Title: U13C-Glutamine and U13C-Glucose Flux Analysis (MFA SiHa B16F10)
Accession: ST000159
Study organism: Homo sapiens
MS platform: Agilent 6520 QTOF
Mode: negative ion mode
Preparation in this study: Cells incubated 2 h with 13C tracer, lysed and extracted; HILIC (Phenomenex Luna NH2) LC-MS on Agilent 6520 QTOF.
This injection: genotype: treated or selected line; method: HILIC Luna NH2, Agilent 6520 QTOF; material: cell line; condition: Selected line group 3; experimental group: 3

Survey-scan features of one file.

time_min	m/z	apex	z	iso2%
1.92	247.042	6.5e3	-	-
1.96	232.925	1.7e4	-	-
1.97	286.912	5.9e3	1	45
2.19	556.328	9.7e3	1	-
2.26	186.973	6.1e3	-	-
2.29	415.330	7.4e3	-	-
2.29	450.350	5.9e3	-	-
2.31	389.324	1.5e4	1	-
2.31	205.159	1.1e4	1	-
2.31	473.219	1.0e4	1	-
2.31	475.361	8.0e3	1	-
2.31	315.290	5.3e3	1	-
2.31	219.175	5.1e3	-	-
2.32	445.186	1.5e4	1	9
2.34	449.347	2.0e4	-	-
2.34	223.047	7.9e3	-	-
2.34	343.170	5.1e3	-	-
2.46	343.321	5.2e3	-	-
2.49	59.015	1.5e4	1	-
2.51	477.377	1.4e4	1	18
2.51	313.078	1.3e4	1	21
2.52	239.059	1.7e4	1	15
2.52	223.035	1.6e4	-	-
2.52	165.041	1.5e4	1	-
2.52	417.354	7.7e3	-	-
2.54	405.155	2.0e4	1	15
2.54	285.098	7.1e3	1	-
2.54	599.232	5.4e3	1	24
2.54	441.132	5.1e3	1	49
2.56	271.100	1.1e4	1	-
2.56	211.079	9.6e3	-	-
2.57	119.036	2.5e4	-	-
2.57	996.010	1.4e4	1	-
2.57	966.000	9.0e3	1	18
2.57	233.154	6.2e3	1	-
2.59	391.288	8.4e3	-	-
2.62	264.160	1.6e4	1	-
2.62	552.331	1.0e4	1	-
2.64	580.361	4.5e4	1	-
2.64	506.324	4.9e3	1	-
2.66	554.345	1.2e5	1	-
2.66	582.375	1.1e5	1	-
2.66	556.332	2.4e4	1	-
2.66	134.046	1.4e4	1	-
2.66	569.360	9.4e3	-	-
2.66	409.236	7.6e3	1	-
2.66	540.342	5.3e3	-	-
2.67	584.364	2.2e4	1	9
2.67	480.309	1.2e4	-	-
2.67	508.339	9.6e3	1	-
2.67	568.363	8.7e3	-	-
2.67	435.252	4.9e3	1	-
2.69	356.102	8.7e3	1	-
2.69	437.267	7.0e3	1	-
2.69	296.082	6.1e3	-	-
2.71	597.388	5.3e3	1	19
2.72	388.155	3.4e4	1	7
2.72	490.151	6.9e3	1	14
2.92	221.052	3.3e4	-	-
2.92	223.050	1.2e4	-	-
2.92	215.032	8.2e3	1	40
2.92	733.547	6.1e3	-	-
2.92	248.972	5.8e3	-	-
2.94	473.282	6.8e3	1	-
2.94	283.030	5.4e3	-	-
2.99	421.226	4.4e4	1	8
3.02	367.104	1.1e4	-	-
3.04	465.304	6.7e4	1	11
3.04	759.563	7.1e3	-	-
3.04	791.487	6.3e3	1	-
3.06	293.178	1.2e4	1	9
3.11	793.501	1.0e4	-	-
3.12	819.517	4.4e4	1	-
3.12	743.486	1.4e4	1	-
3.12	769.502	1.2e4	1	-
3.12	717.470	1.1e4	1	-
3.12	464.312	1.0e4	-	-
3.12	462.299	9.4e3	1	-
3.14	340.202	6.7e3	-	-
3.16	795.516	1.2e4	1	-
3.17	436.282	1.4e4	1	-
3.19	339.199	2.9e4	-	-
3.19	821.530	1.8e4	1	-
3.21	478.293	3.0e4	1	-
3.21	265.147	2.4e4	1	8
3.22	745.502	1.6e5	1	-
3.22	480.308	2.3e4	1	9
3.24	452.277	1.2e4	1	-
3.26	325.184	1.2e5	1	7
3.26	797.533	4.0e4	1	-
3.27	771.517	8.2e4	1	-
3.27	823.544	5.8e3	1	-
3.27	450.265	5.4e3	-	-
3.31	311.168	1.1e5	1	7
3.31	759.520	2.3e4	1	-
3.31	183.012	4.9e3	-	-
3.32	737.514	5.7e3	-	-
3.37	736.510	1.1e4	-	-
3.37	785.538	5.7e3	1	-
3.39	297.152	4.3e4	1	-
3.44	781.559	5.6e3	-	-
3.47	773.534	5.3e5	1	16
3.52	764.534	6.6e3	1	-
3.54	725.505	5.7e3	-	-
3.56	799.548	4.2e4	1	-
3.56	719.486	2.8e4	1	-
3.56	762.537	2.2e4	-	-
3.56	209.084	6.7e3	-	-
3.57	721.498	9.0e3	-	-
3.59	722.500	7.5e3	-	-
3.61	763.544	1.1e4	-	-
3.66	788.546	2.1e4	1	-
3.66	761.555	1.6e4	-	-
3.66	733.506	6.8e3	-	-
3.66	309.279	5.2e3	1	-
3.67	469.345	6.6e3	-	-
3.69	787.549	1.2e4	-	-
3.72	283.264	8.9e4	1	4
3.74	281.248	5.5e4	1	-
3.74	89.040	8.2e3	-	-
3.77	759.552	8.1e3	-	-
3.79	749.524	3.1e4	-	-
3.79	859.612	6.1e3	1	20
3.81	441.315	6.1e3	1	12
3.81	467.328	5.7e3	1	-
3.82	753.537	3.6e4	-	-
3.82	779.553	1.3e4	-	-
3.84	747.518	2.1e5	1	-
3.84	255.233	9.1e4	-	-
3.84	750.528	3.1e4	1	28
3.84	187.007	1.2e4	1	6
3.86	757.549	5.9e3	-	-
3.87	777.548	1.8e4	1	-
3.87	754.540	1.5e4	1	34
3.87	253.217	9.9e3	-	-
3.89	256.236	1.6e4	-	-
3.92	317.173	2.6e4	1	-
3.92	283.161	8.9e3	-	-
3.92	686.476	7.5e3	-	-
3.94	373.125	4.6e4	-	-
3.94	776.547	4.4e4	-	-
3.94	780.555	5.9e3	-	-
3.94	132.092	5.3e3	-	-
3.94	241.216	5.3e3	1	-
3.97	372.127	1.3e4	-	-
3.97	304.050	5.2e3	-	-
3.99	316.170	3.4e5	-	-
3.99	310.149	3.8e4	-	-
3.99	801.563	3.3e4	1	26
3.99	315.166	2.0e4	-	-
3.99	89.037	8.6e3	-	-
3.99	187.089	6.2e3	-	-
4.01	758.565	6.4e3	-	-
4.02	130.087	7.4e5	-	-
4.04	698.556	1.2e4	1	-
4.04	374.135	5.9e3	-	-
4.06	375.140	1.1e4	-	-
4.06	283.150	7.6e3	-	-
4.07	509.288	4.2e4	1	26
4.07	227.201	1.1e4	-	-
4.09	118.041	2.7e4	-	-
4.09	149.054	1.1e4	-	-
4.11	131.090	5.1e4	-	-
4.11	342.158	7.0e3	-	-
4.11	855.503	6.6e3	1	-
4.11	881.519	6.6e3	1	-
4.12	379.145	7.8e4	-	-
4.12	378.146	2.8e4	-	-
4.12	74.025	8.5e3	-	-
4.12	734.532	6.5e3	-	-
4.12	559.209	5.0e3	1	-
4.14	185.076	1.5e5	-	-
4.14	181.071	1.6e4	-	-
4.14	289.051	9.7e3	-	-
4.14	483.272	7.3e3	-	-
4.17	123.048	2.5e4	-	-
4.17	184.072	9.7e3	-	-
4.17	565.228	9.1e3	-	-
4.17	136.051	5.4e3	-	-
4.21	92.035	4.8e4	-	-
4.21	167.065	1.7e4	-	-
4.22	883.534	5.1e4	1	-
4.22	857.518	2.4e4	1	-
4.22	61.021	2.2e4	-	-
4.24	833.519	3.0e4	1	-
4.24	871.542	5.2e3	1	-
4.26	808.503	5.9e3	1	-
4.26	810.512	5.8e3	1	-
4.26	807.506	5.5e3	-	-
4.27	859.534	2.9e4	1	-
4.29	836.528	3.7e4	1	27
4.29	888.567	1.5e4	-	-
4.29	105.038	1.1e4	-	-
4.31	885.549	6.3e4	1	-
4.39	301.151	8.8e3	-	-
4.39	484.235	5.0e3	-	-
4.41	302.155	1.4e5	1	2
4.41	88.041	1.9e4	-	-
4.49	269.145	7.0e3	-	-
4.49	293.175	5.4e3	1	-
4.52	405.154	1.4e4	-	-
4.54	296.134	1.9e4	-	-
4.57	283.114	7.5e3	-	-
4.57	465.173	5.4e3	1	-
4.61	861.553	4.4e4	1	-
4.61	864.560	3.0e4	-	-
4.66	865.563	1.4e4	-	-
4.66	171.138	5.4e3	1	-
4.72	328.144	5.0e3	1	13
4.74	116.072	4.5e5	1	-
4.74	255.132	6.4e3	-	-
4.81	847.612	8.1e3	1	18
4.92	790.559	1.9e4	-	-
4.92	442.175	4.9e3	-	-
4.94	350.154	4.1e4	-	-
4.94	792.551	5.8e3	1	-
4.97	791.562	9.7e3	-	-
4.99	351.152	6.1e3	1	-
5.01	317.126	6.1e3	-	-
5.02	344.134	1.2e4	-	-
5.11	164.071	4.0e5	1	1
5.12	147.045	2.4e4	-	-
5.14	334.132	1.2e4	-	-
5.14	389.165	9.3e3	-	-
5.17	157.123	2.1e4	-	-
5.17	816.575	1.5e4	1	-
5.19	866.568	8.9e3	-	-
5.26	149.047	6.1e3	-	-
5.26	484.220	5.9e3	-	-
5.31	333.092	1.1e4	-	-
5.31	387.165	9.3e3	-	-
5.32	203.082	1.1e5	1	-
5.32	383.146	4.9e3	1	-
5.34	887.566	1.8e4	-	-
5.34	460.180	5.2e3	-	-
5.36	316.130	7.3e3	-	-
5.37	171.103	1.1e4	1	-
5.39	192.049	1.2e4	-	-
5.41	129.055	4.3e4	-	-
5.42	229.134	5.3e3	1	-
5.44	328.109	6.4e3	-	-
5.46	148.043	8.1e4	-	-
5.46	307.112	6.5e4	1	8
5.49	179.055	3.5e4	-	-
5.61	239.076	7.8e3	-	-
5.81	688.491	5.0e3	-	-
5.86	130.083	1.1e4	-	-
5.87	804.575	5.7e3	-	-
5.89	114.056	1.4e4	-	-
5.91	714.507	1.2e4	1	-
5.96	370.107	1.3e4	-	-
6.01	61.989	6.5e3	-	-
6.42	599.316	1.1e4	-	-
6.42	602.326	7.6e3	1	-
6.42	868.585	6.0e3	-	-
6.46	866.575	1.4e4	1	-
6.46	171.006	6.2e3	-	-
6.47	863.565	3.1e4	1	26
6.47	242.079	9.5e3	1	-
6.52	316.117	1.4e4	-	-
6.52	353.147	5.5e3	-	-
6.54	600.314	1.6e4	1	-
6.54	889.580	1.1e4	1	30
6.54	597.303	9.8e3	1	-
6.56	722.512	7.3e3	1	-
6.67	130.052	1.2e4	-	-
6.71	318.099	5.3e3	-	-
6.72	165.056	5.5e3	1	-
6.76	345.139	5.4e3	-	-
6.77	371.059	1.0e4	1	9
6.79	748.527	9.3e3	-	-
6.82	154.947	1.5e4	-	-
6.86	749.531	4.8e3	-	-
6.99	572.480	1.0e4	1	54
7.09	536.504	9.1e3	-	-
7.12	597.528	5.5e3	1	-
7.12	806.498	4.8e3	-	-
7.19	596.525	1.3e4	-	-
7.21	242.175	5.1e3	-	-
7.22	437.168	7.6e3	1	-
7.24	406.156	5.6e3	-	-
7.27	383.121	6.2e3	-	-
7.29	821.584	5.3e3	1	-
7.31	160.043	5.8e3	1	12
7.34	820.582	1.1e4	-	-
7.37	192.065	2.0e4	-	-
7.37	939.644	5.7e3	-	-
7.41	834.528	1.4e4	1	-
7.41	163.039	7.1e3	-	-
7.49	172.097	8.6e3	-	-
7.49	758.498	5.9e3	1	-
7.52	836.542	6.8e3	-	-
7.54	381.108	4.9e3	-	-
7.57	327.062	6.2e3	1	-
7.61	818.591	3.4e4	-	-
7.61	176.040	7.6e3	-	-
7.64	732.481	7.3e3	1	14
7.71	819.594	1.7e4	-	-
7.82	180.065	2.5e5	1	-
7.89	883.584	9.8e3	1	-
7.91	190.052	1.1e4	1	-
7.91	146.026	9.0e3	-	-
7.91	844.606	8.8e3	1	-
8.02	117.054	8.9e3	-	-
8.04	124.006	5.1e5	-	-
8.04	126.003	2.6e4	-	-
8.06	249.020	3.8e4	1	12
8.06	501.046	9.2e3	-	-
8.06	876.091	5.0e3	-	-
8.07	178.049	1.5e4	-	-
8.07	874.094	1.3e4	-	-
8.09	499.049	4.3e4	-	-
8.09	125.008	1.8e4	-	-
8.09	749.079	1.7e4	1	31
8.09	624.064	1.4e4	1	29
8.16	500.051	6.3e3	-	-
8.17	787.531	8.3e3	-	-
8.19	1040.038	8.2e3	1	6
8.22	521.031	7.9e3	-	-
8.24	760.512	3.1e4	-	-
8.29	761.515	1.4e4	1	-
8.31	786.528	1.7e4	-	-
8.31	271.002	1.7e4	-	-
8.74	794.546	1.1e4	1	47
8.74	717.524	7.3e3	-	-
8.77	744.543	5.3e3	-	-
8.79	822.562	5.0e3	-	-
8.87	742.537	3.1e4	-	-
8.87	716.521	1.6e4	-	-
8.87	812.543	5.3e3	-	-
8.94	821.566	5.7e3	-	-
8.96	118.048	1.2e5	-	-
8.97	743.540	1.5e4	-	-
8.99	74.023	1.6e4	-	-
8.99	775.533	6.1e3	-	-
9.04	774.528	1.2e4	-	-
9.06	325.028	6.3e3	-	-
9.16	249.036	7.8e3	-	-
9.19	367.241	5.6e3	-	-
9.21	247.038	1.9e4	1	-
9.26	255.094	1.4e4	-	-
9.26	441.130	1.0e4	-	-
9.27	221.050	9.2e3	-	-
9.29	345.087	4.9e3	1	47
9.37	174.085	6.5e3	-	-
9.46	788.544	1.4e5	1	-
9.49	189.033	5.4e3	-	-
9.51	145.059	8.2e3	-	-
9.52	790.550	1.9e4	1	-
9.57	814.559	1.1e4	1	22
9.64	261.054	5.3e3	-	-
9.66	258.919	6.4e3	1	-
9.67	221.111	2.1e4	1	-
9.71	955.972	4.4e4	1	35
9.72	701.530	8.6e3	-	-
9.74	218.089	6.1e3	-	-
9.76	216.067	1.7e4	1	-
9.76	219.077	1.6e4	-	-
9.76	802.560	8.0e3	-	-
9.76	332.063	4.9e3	-	-
9.77	300.038	7.9e3	-	-
9.77	273.985	6.2e3	-	-
9.79	205.062	4.7e4	-	-
9.79	202.052	3.6e4	-	-
9.79	208.072	1.3e4	-	-
9.81	224.021	1.9e4	-	-
9.81	204.066	1.5e4	-	-
9.81	227.031	1.1e4	-	-
9.81	201.057	9.0e3	-	-
9.81	302.000	8.5e3	-	-
9.81	203.059	5.5e3	-	-
9.82	239.069	2.5e4	1	6
9.82	115.020	1.0e4	-	-
9.86	190.052	1.5e5	1	-
9.86	193.061	7.4e4	-	-
9.86	187.041	6.9e4	1	-
9.86	189.053	4.2e4	-	-
9.86	192.063	2.4e4	-	-
9.86	207.093	1.8e4	-	-
9.86	181.049	1.8e4	1	-
9.86	186.045	1.5e4	-	-
9.86	270.974	5.4e3	-	-
9.87	221.012	8.9e3	1	-
9.87	279.068	5.1e3	-	-
9.89	332.060	5.7e3	-	-
9.94	160.061	9.2e3	-	-
10.02	146.045	7.4e3	-	-
10.04	700.527	1.8e4	-	-
10.04	212.023	1.3e4	1	-
10.04	217.033	5.1e3	-	-
10.06	215.033	7.3e4	-	-
10.11	322.077	2.6e4	-	-
10.12	146.081	1.0e4	-	-
10.12	321.080	7.1e3	-	-
10.16	218.103	2.1e5	1	2
10.17	254.079	1.3e4	1	-
10.17	438.163	8.0e3	1	11
10.22	154.062	8.6e4	-	-
10.32	128.035	3.5e4	-	-
10.34	155.064	7.7e3	1	-
